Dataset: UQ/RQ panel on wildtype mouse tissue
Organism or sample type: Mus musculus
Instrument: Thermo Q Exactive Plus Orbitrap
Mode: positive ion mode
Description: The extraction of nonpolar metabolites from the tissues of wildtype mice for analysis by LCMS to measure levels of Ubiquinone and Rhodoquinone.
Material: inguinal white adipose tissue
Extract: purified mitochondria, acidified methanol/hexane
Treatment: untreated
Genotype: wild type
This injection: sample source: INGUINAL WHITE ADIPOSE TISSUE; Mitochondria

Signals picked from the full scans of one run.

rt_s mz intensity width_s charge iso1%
259 940.7 2.6e4 6 - -
259 812.6 2.0e4 15 - -
260 630.4 7.7e4 6 1 62
260 650.6 3.5e4 10 1 64
260 870.7 2.5e4 6 - -
261 733.4 9.0e4 2 - -
261 643.3 5.8e4 4 - -
261 782.5 5.7e4 4 - -
261 611.4 4.5e4 9 1 27
261 663.0 4.4e4 6 - -
261 756.6 3.3e4 5 - -
261 775.6 3.2e4 3 - -
261 763.4 3.1e4 5 - -
261 926.2 1.7e4 4 - -
261 747.5 7.4e4 3 - -
261 612.6 6.8e4 21 - -
261 607.4 5.7e4 4 - -
261 824.7 4.4e4 4 1 49
261 671.5 2.3e4 6 - -
261 722.0 1.8e4 17 - -
261 849.6 1.5e4 6 - -
262 864.7 8.4e4 4 - -
262 604.5 7.6e4 15 1 47
262 644.5 6.7e4 7 - -
262 658.5 5.0e4 4 - -
262 645.5 4.7e4 14 1 66
262 797.2 3.3e4 2 - -
262 787.6 2.7e4 8 - -
262 840.7 2.3e4 3 - -
262 899.7 1.7e4 7 - -
263 605.4 9.6e4 2 1 33
263 601.5 8.6e4 9 1 56
263 629.5 4.0e4 9 - -
263 761.6 3.9e4 6 - -
263 622.4 3.5e4 3 1 41
263 734.6 3.3e4 8 - -
263 841.7 2.6e4 5 - -
263 612.2 2.2e4 3 - -
263 871.7 1.9e4 6 - -
263 684.5 5.8e4 6 - -
